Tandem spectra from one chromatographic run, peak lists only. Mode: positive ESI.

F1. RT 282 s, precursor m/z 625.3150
625.3192:100 583.2537:2 569.2607:10 568.2552:5 567.2595:1 565.2493:13 513.1950:11 512.1971:6 512.1781:1 511.1985:1 509.1841:2 457.1310:1 456.1317:2 455.1314:3 453.1262:1 435.1638:1 337.1813:1 336.1837:1 335.1736:2 280.1223:1 271.2056:1 227.0486:1 226.0607:1 225.0584:1 224.0518:2 223.0521:2 215.1429:1 159.0832:1

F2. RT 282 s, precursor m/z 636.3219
621.3309:32 621.3062:100 619.3234:54 619.2866:9 533.3207:8 509.1768:8

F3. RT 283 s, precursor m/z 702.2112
702.2125:100 685.1874:4 667.1742:26 651.1435:4 644.2949:7 643.2944:3 519.1346:7 503.1090:4 463.1295:3 445.1200:71 429.0884:74 415.0348:2 371.1012:100 355.0702:92 341.0185:42 315.0928:6 297.0815:19 281.0513:28 266.9996:17 223.0640:25 221.0841:3 207.0320:6 149.0446:2 147.0654:2

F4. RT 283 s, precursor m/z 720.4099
720.4153:100 660.2761:1 621.3135:7 565.2507:1 509.1905:1 185.0762:1 184.0731:7 100.1128:8 99.0927:1

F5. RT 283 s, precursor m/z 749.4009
749.4007:100 719.2841:2 708.2452:7 689.4163:2 643.2957:31 622.3174:3 621.3193:4 509.1864:4 184.0834:2 184.0715:8 129.1018:83 87.0551:11

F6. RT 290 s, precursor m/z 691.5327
691.5375:100 673.5285:2 413.2661:59 301.1408:18 184.0726:25

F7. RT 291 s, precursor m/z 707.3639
705.1289:7 690.5525:5 690.4865:4 689.5199:15 672.1814:6 663.1133:5 647.4672:9 647.2930:5 647.2532:6 621.3036:40 587.4760:6 587.3922:12 566.4354:4 509.2068:4 449.1328:9 448.1223:7 433.0903:6 429.3618:6 429.2372:100 373.1046:6 360.0445:5 358.0601:5 317.1106:32 184.0699:18 89.1172:6 88.1154:12 86.0734:20 59.0618:17

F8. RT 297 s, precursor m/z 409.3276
392.2844:100 391.3516:3 391.3088:8 335.2723:5 321.2377:7 307.2209:7 293.2141:3 280.1645:8 279.1984:6 279.1573:7 275.2195:2 265.1742:2 261.1773:4 251.1658:4 247.1568:2 205.1215:5 179.1123:2 177.0878:3 168.0361:10 167.0315:12 165.0943:5 151.0742:8 150.0245:42 149.0230:95 114.1363:3 113.1312:3 71.0855:4 57.0731:3

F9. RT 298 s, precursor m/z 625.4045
521.3526:7 519.3291:27 365.2643:22 119.0866:26 105.0711:100 59.0602:5

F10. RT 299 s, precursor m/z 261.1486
243.2141:17 220.0902:18 160.0348:24 159.9978:5 159.0037:14 158.9895:7 141.0021:16 140.0004:47 99.9830:11 98.9749:100 54.9887:10

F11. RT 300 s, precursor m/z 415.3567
415.3590:100 398.3722:6 398.3509:4 398.3040:2 397.3617:4 397.2956:6 341.3047:10 303.1632:2 303.1434:2 302.1379:1 281.1340:5 257.2479:4 256.9690:3 205.1230:13 191.1075:14 177.0925:16 165.0922:6 161.0982:3 151.0744:41 142.0959:2 137.0727:1 135.0772:5 119.0872:13 95.0880:2 89.1196:2 88.1124:2 85.0663:2 59.0668:2

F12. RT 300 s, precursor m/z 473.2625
473.2639:100 471.7439:1 456.4269:3 456.1071:2 420.4331:2 417.2240:4 417.1851:2 417.1555:32 415.2666:4 414.2786:4 414.2526:1 413.2681:46 391.3119:2 369.0233:2 368.9569:1 361.0982:5 249.0164:1 221.0096:1 210.9928:2 147.1116:1 147.0161:3 88.1127:3 59.0626:17

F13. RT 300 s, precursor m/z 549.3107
549.3127:100 532.3036:1 532.2645:3 513.4833:4 493.2469:27 489.3623:1 489.3061:5 489.2707:7 489.2498:22 437.1901:25 381.1254:6 381.1089:2 377.1220:7 325.0681:9 317.1127:1 317.1048:2 296.9896:1 204.9825:4 159.1194:1 159.0981:1 133.0687:1 117.1002:1 88.1098:1

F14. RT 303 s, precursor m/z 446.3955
429.3729:75 428.3901:71 428.3545:2 418.3743:6 411.2961:10 405.3229:3 400.3674:6 308.3004:10 289.2798:4 279.2711:4 205.1300:4 203.1133:3 165.0913:100 164.1048:4 151.1502:2 139.0738:8 133.0632:3 95.0854:2

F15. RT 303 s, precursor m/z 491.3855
491.3858:100 489.8343:4 474.3014:8 473.4243:2 357.3113:2 101.1081:16 101.0742:1 100.1107:3 59.0628:27

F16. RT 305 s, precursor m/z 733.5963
733.5969:19 675.5438:100 184.0725:24

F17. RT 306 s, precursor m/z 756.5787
754.1685:4 739.5840:3 721.5720:3 698.5785:8 698.5226:100 697.5655:4 697.5183:33 639.4567:36 639.4150:3 638.4556:8 638.4334:8 545.5065:35 515.4825:3 515.4564:8 514.4767:5 514.4399:4 445.4018:2 327.3051:2 285.2592:4 264.0417:2 263.0496:2 184.0699:19 149.1263:5

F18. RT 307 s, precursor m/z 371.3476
355.0608:8 354.3532:100 354.3435:42 354.2952:25 354.2581:25 353.3740:8 353.3430:50 336.3358:24 289.1097:15 268.9744:22 259.1901:21 241.1754:38 223.0697:7 147.0699:11 145.0978:11 129.0563:99 111.0468:85 101.0568:11 71.0917:4 71.0846:4 69.0719:7 59.0617:80 57.0752:10

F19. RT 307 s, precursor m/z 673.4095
656.5090:45 656.4798:8 560.0550:21 522.3915:7 416.0493:45 184.0723:100 59.0714:7 59.0618:20

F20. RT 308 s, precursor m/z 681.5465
681.5524:100 664.4598:1 622.4758:25 621.3156:13 565.2567:3 565.2230:1 509.2040:1 509.1770:2 498.4883:12 492.4636:1 474.4692:1 468.4796:1 453.1144:1 335.1721:1 223.0492:1 59.0629:1

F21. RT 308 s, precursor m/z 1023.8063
1005.6858:17 1005.6348:47 1005.6104:19 861.5977:5 698.5510:9 698.5228:25 697.5543:19 697.5192:100 675.5416:97 639.4502:3 638.4816:22 638.4423:12 537.5300:3 537.5162:8 536.4974:5 519.5035:46 518.5004:51 280.2487:4 184.0759:3

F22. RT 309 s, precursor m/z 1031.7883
1031.7797:100 856.5684:4 837.4860:3 698.5406:3 698.5099:3 697.5450:13 697.4976:8 695.0346:1 694.5109:8 638.4406:2 492.4763:2 115.0843:1 104.1112:4

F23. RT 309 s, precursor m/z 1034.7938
1034.7891:88 698.5328:3 698.5118:7 697.5897:4 697.5235:100 644.2920:9 644.2714:2 643.2870:5 638.4535:23 514.4939:2 514.4652:6 414.2634:5

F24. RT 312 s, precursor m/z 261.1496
160.0364:41 160.0015:44 141.0047:33 140.0037:42 99.9758:9 98.9767:100

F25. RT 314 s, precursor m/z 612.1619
612.1643:85 595.1340:27 373.0854:8 371.1026:5 355.0704:83 299.0649:11 297.0827:65 281.0509:100 266.9979:5 265.0164:3 223.0626:28 207.0299:13

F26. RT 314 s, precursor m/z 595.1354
578.3676:7 565.3898:14 444.3239:30 428.3231:3 371.1087:12 355.0652:54 317.1404:8 317.1177:75 297.0848:46 281.0515:100 265.0154:5 223.0684:5 209.0130:9 207.0303:9 178.0902:10 177.1074:14 177.0799:13 159.0808:6 151.1005:7 95.0872:4

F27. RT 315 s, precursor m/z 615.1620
615.1583:100 598.1365:32 376.0822:6 375.0831:7 374.0933:8 373.1003:8 358.0643:31 357.0648:27 356.0758:18 355.0827:4 355.0629:7 302.0580:5 301.0626:5 300.0797:20 299.0781:28 298.0816:24 297.0829:13 284.0493:24 283.0494:32 282.0534:24 281.0543:22 268.0201:5 225.0613:7 224.0629:11 223.0641:10 209.0232:6 208.0342:7 207.0337:7

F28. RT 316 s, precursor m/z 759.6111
759.6096:22 701.5597:100 184.0730:22

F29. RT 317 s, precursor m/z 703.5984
701.3227:4 685.5531:6 186.0770:16 185.0760:37 184.0731:100 124.9995:2

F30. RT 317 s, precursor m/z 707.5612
707.5677:100 705.3206:1 648.4925:20 524.4998:11 518.5060:2 500.4856:1 494.4876:1 429.2402:2 184.0726:1

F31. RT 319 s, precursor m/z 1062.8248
1062.8226:100 1042.3459:6 724.5604:8 724.5329:20 723.5872:3 723.5343:82 702.5583:11 701.5599:85 700.5274:7 680.4078:5 664.4788:6 664.4590:13 654.4288:3 540.4733:9 184.0730:21

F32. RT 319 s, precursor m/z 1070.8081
1070.8145:100 1051.0403:2 996.6249:1 726.5142:1 724.5535:4 723.5352:5 721.0402:2 720.5515:1 720.5299:2 720.5098:2 702.5749:1 691.0096:1 680.3942:4 679.4178:1 679.3994:2 184.0691:1

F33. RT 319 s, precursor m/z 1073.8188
1073.8186:64 724.5627:3 724.5369:10 723.5327:100 664.4695:16 643.3301:3 540.4721:5

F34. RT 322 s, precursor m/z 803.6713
803.6644:100 786.5079:6 744.4576:1 723.5508:1 568.3375:1 413.2661:53 350.1716:1 301.1396:1 184.0729:20

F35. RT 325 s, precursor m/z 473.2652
473.2668:100 456.3898:7 417.1636:21 417.1485:4 413.2633:41 319.1943:4 301.1422:4 147.0216:3 59.0640:9

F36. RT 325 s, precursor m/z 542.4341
542.4336:100 525.4416:2 525.3569:2 507.3384:11 235.0276:4 225.0072:3 224.9937:1 165.0965:2 149.0230:1 114.0669:18

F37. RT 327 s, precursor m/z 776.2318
776.2313:100 741.1949:34 725.1627:2 519.1389:13 503.1073:32 445.1204:48 429.0886:43 415.0372:6 389.1103:6 371.1010:79 355.0695:65 341.0174:26 297.0821:13 281.0507:32 266.9985:11 223.0627:13 221.0836:2 207.0312:3 184.0723:3 149.0434:2 147.0650:2

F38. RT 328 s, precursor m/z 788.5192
788.5284:100 730.5327:45 729.4474:7 701.5521:1 639.4394:1 605.4544:7 599.5084:1 444.2189:1 184.0737:7

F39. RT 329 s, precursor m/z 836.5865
836.5921:29 818.6039:2 801.1620:3 778.5308:100 777.4492:4 776.5104:6 184.0743:6 165.0895:3

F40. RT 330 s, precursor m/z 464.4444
447.4388:2 447.3753:13 447.3437:11 447.1074:6 429.3734:100 417.3234:5 383.3375:2 343.0209:4 289.1755:3 282.2810:4 264.2699:24 166.0889:3 165.0881:16 149.0201:3 74.0969:15 71.0872:2

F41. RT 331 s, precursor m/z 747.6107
747.6010:100 729.5928:3 689.5608:99 469.3277:4 301.1434:3 184.0729:38

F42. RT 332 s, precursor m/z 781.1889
781.1913:95 746.2065:3 640.4904:4 432.0912:3 185.0750:14 184.0721:100

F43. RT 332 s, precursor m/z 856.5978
802.5048:5 798.6080:35 798.5656:100 798.5138:16 797.5465:20 796.4428:5 755.5310:73 754.5570:15 754.5203:21 753.5339:18 752.5231:18 749.5389:13 711.5496:13 633.4359:7 631.4003:10 630.4113:5 465.3426:4 219.1732:6 185.0778:4 184.0723:38 72.0571:4 71.0677:6 71.0617:10 59.0691:8 59.0606:3

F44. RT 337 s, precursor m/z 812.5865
812.5875:76 754.5368:100 752.5206:4 627.5330:3 184.0716:14

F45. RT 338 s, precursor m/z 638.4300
638.4324:43 621.3094:100 565.2526:14 509.1871:22 453.1252:4 335.1806:3 271.2076:3 223.0513:3 88.1127:7

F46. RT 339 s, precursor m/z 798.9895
784.5757:6 778.5308:6 769.5247:24 614.0905:21 391.2867:33 391.2722:13 279.1516:32 184.0746:100 167.0292:11 149.0208:28

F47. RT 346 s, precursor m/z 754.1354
745.4365:8 744.4549:10 743.4703:5 743.4343:3 727.5597:33 726.5635:44 725.5529:28 723.0307:3 705.5822:23 704.5724:41 703.5767:30 668.4882:5 667.4924:11 667.4623:12 666.4910:12 621.4536:2 620.4771:10 619.4901:4 597.4927:10 544.4858:2 543.5105:2 543.4919:5 542.4835:2 524.3141:5 521.5249:3 186.0803:3 185.0759:8 184.0728:100

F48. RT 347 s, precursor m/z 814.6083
814.6055:24 756.5549:100 184.0725:11

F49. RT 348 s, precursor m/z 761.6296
761.6227:20 703.5745:100 184.0732:21

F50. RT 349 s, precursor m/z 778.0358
758.5593:16 758.5404:8 757.5671:20 757.5391:5 756.5626:28 743.2007:9 726.5726:9 725.5692:7 719.4549:100 703.5797:8 703.5637:9 595.4714:99 573.4912:18 355.0631:7 184.0731:33 146.9786:6

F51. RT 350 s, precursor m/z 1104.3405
1104.3326:68 803.5237:3 802.5627:3 802.5368:6 802.5123:5 781.5511:3 780.5473:13 743.4720:4 743.4488:3 727.5746:8 726.5598:21 726.5202:3 725.5568:90 723.2491:3 704.5795:4 703.5800:100 667.4833:3 666.4835:11 543.4757:5 542.4990:5 184.0727:10

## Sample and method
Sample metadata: method: reversed-phase LC-MS QTOF positive mode; run type: pooled QC
Title: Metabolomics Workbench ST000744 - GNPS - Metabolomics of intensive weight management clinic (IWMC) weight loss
